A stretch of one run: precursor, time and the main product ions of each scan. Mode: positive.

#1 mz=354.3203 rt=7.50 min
111.0666,"8"; 153.0970,"9"; 161.0994,"12"; 197.1738,"8"; 230.1431,"11"; 314.2897,"9"
327.0862,"10"; 331.3031,"93"; 350.3065,"9"; 354.3203,"100"

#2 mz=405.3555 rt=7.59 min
133.0877,"56"; 182.1169,"13"; 195.1252,"35"; 265.1034,"15"; 387.2970,"11"; 405.3524,"100"

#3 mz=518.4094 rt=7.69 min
137.1332,"23"; 227.1263,"100"; 228.1305,"39"; 245.1434,"91"; 313.2667,"51"; 314.2804,"34"
445.3387,"20"; 483.3676,"88"; 484.3730,"25"; 485.3703,"22"

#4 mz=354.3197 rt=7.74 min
77.0061,"9"; 87.0439,"9"; 100.0617,"8"; 131.0908,"16"; 147.0817,"12"; 313.2899,"32"
314.2965,"10"; 331.3060,"89"; 332.3065,"32"; 354.3182,"100"

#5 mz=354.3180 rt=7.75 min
89.0441,"5"; 113.0455,"5"; 117.0721,"8"; 131.0887,"6"; 313.2936,"15"; 331.3044,"100"
332.3079,"23"; 333.3053,"10"; 349.3167,"8"; 354.3194,"77"

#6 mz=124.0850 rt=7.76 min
123.0546,"2"; 123.0893,"3"; 124.0370,"15"; 124.0875,"100"

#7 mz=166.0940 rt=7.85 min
124.0846,"19"; 125.0918,"12"; 166.0979,"100"

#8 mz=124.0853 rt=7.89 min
107.0588,"5"; 124.0868,"100"

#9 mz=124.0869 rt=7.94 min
124.0361,"14"; 124.0867,"100"

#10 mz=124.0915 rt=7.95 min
124.0377,"13"; 124.0873,"100"

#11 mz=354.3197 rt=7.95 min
95.0157,"6"; 99.0606,"10"; 113.0768,"8"; 177.1335,"9"; 313.2923,"34"; 331.3021,"89"
332.3002,"32"; 333.3069,"9"; 349.3222,"8"; 354.3173,"100"

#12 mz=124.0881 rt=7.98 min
123.0869,"2"; 124.0341,"3"; 124.0856,"100"; 124.1220,"1"

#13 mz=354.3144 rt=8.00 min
99.0625,"13"; 117.0738,"6"; 131.0879,"8"; 295.2941,"8"; 313.2885,"13"; 331.3047,"96"
332.3114,"35"; 333.3039,"10"; 349.3194,"8"; 354.3193,"100"

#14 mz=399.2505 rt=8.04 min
109.0997,"6"; 127.0791,"4"; 137.0557,"9"; 169.0548,"6"; 169.1021,"6"; 259.1003,"9"
296.3087,"4"; 329.1645,"4"; 397.2178,"9"; 399.2541,"100"

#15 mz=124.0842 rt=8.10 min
123.0900,"11"; 123.9660,"2"; 124.0407,"3"; 124.0865,"100"

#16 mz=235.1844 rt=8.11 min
86.0962,"100"

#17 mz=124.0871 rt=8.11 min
123.0975,"6"; 124.0372,"13"; 124.0871,"100"

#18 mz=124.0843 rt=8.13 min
123.0892,"3"; 124.0338,"14"; 124.0870,"100"

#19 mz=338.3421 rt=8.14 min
127.0787,"6"; 193.0440,"6"; 237.1113,"6"; 250.1607,"4"; 256.2650,"72"; 257.2672,"22"
276.1173,"5"; 336.1322,"6"; 336.2026,"9"; 338.3449,"100"

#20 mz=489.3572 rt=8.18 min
111.1130,"10"; 179.0724,"7"; 233.1160,"33"; 234.1205,"13"; 235.1353,"6"; 245.1260,"9"
343.1221,"7"; 352.3603,"7"; 487.3596,"8"; 489.3526,"100"

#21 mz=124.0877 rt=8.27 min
123.0560,"2"; 123.0883,"2"; 124.0358,"12"; 124.0857,"100"

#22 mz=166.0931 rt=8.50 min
108.0544,"5"; 124.0870,"25"; 125.0730,"10"; 125.0916,"5"; 141.0676,"6"; 148.0807,"10"
166.0968,"100"

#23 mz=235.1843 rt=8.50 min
86.0980,"100"; 153.0737,"26"; 194.0714,"12"; 208.0828,"15"

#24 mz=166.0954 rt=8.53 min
107.0614,"4"; 109.0762,"3"; 124.0871,"23"; 125.0660,"4"; 166.0972,"100"

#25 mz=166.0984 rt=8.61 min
124.0881,"13"; 149.0653,"7"; 166.0968,"100"

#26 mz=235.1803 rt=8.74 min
86.0965,"14"; 235.1806,"100"

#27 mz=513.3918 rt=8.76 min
142.9388,"31"; 169.0285,"16"; 189.1650,"22"; 191.1802,"48"; 192.1906,"22"; 197.0469,"15"
203.1781,"75"; 263.2042,"56"; 454.3837,"15"; 513.3987,"100"

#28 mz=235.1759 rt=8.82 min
82.0246,"14"; 85.0455,"24"; 86.0955,"100"; 86.1193,"7"; 172.1221,"4"; 191.0698,"17"
192.9457,"12"; 217.0227,"17"

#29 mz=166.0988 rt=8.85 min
119.9741,"4"; 124.0862,"14"; 166.0965,"100"

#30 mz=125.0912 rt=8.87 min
124.0373,"1"; 124.0867,"100"; 124.9894,"1"; 125.0852,"23"

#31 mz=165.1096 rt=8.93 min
107.0615,"8"; 124.0864,"46"; 125.0698,"10"; 125.0964,"18"; 148.0842,"14"; 165.1112,"100"

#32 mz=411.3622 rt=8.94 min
135.1142,"11"; 210.0932,"18"; 275.2095,"23"; 281.1762,"11"; 293.1501,"14"; 373.1927,"14"
396.3671,"13"; 409.1730,"11"; 409.2190,"11"; 411.3640,"100"

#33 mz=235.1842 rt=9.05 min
86.0961,"100"; 105.0636,"15"; 190.0161,"22"; 191.0124,"32"; 195.0354,"16"

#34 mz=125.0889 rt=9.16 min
107.0629,"100"

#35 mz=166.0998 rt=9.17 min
124.0869,"16"; 125.0710,"3"; 125.0896,"4"; 166.0979,"100"

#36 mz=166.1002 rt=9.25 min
107.0110,"2"; 107.0607,"2"; 124.0865,"17"; 125.0708,"2"; 166.0974,"100"

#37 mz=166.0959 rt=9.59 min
82.0606,"3"; 85.0396,"4"; 124.0860,"22"; 125.0937,"2"; 166.0968,"100"

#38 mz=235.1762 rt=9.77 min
86.0962,"100"; 87.1011,"17"; 168.0432,"22"; 169.0379,"16"; 177.1121,"6"; 190.0236,"35"
191.0121,"19"; 191.1109,"16"

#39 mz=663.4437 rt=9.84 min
327.0782,"35"; 383.1407,"44"; 439.2032,"39"; 440.1960,"15"; 495.2628,"64"; 496.2646,"21"
551.3221,"41"; 552.3196,"13"; 607.3904,"33"; 663.4472,"100"

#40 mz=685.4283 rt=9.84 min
168.0386,"1"; 289.0353,"1"; 355.1752,"1"; 493.1627,"1"; 496.2617,"1"; 551.3914,"1"
553.3293,"1"; 608.3813,"1"; 665.4630,"1"; 685.4285,"100"

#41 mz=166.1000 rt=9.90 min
124.0860,"32"; 125.0751,"15"; 148.0960,"2"; 166.0970,"100"

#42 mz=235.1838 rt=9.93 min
86.0954,"22"; 105.0002,"4"; 168.0373,"6"; 169.0288,"3"; 235.1808,"100"

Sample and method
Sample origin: Homo sapiens
Acquired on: maXis
Preparation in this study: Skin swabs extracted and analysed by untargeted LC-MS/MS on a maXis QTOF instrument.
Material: skin swab
Clinical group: psoriasis
Title: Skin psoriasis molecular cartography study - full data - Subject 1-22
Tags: Skin, Psoriasis
Repository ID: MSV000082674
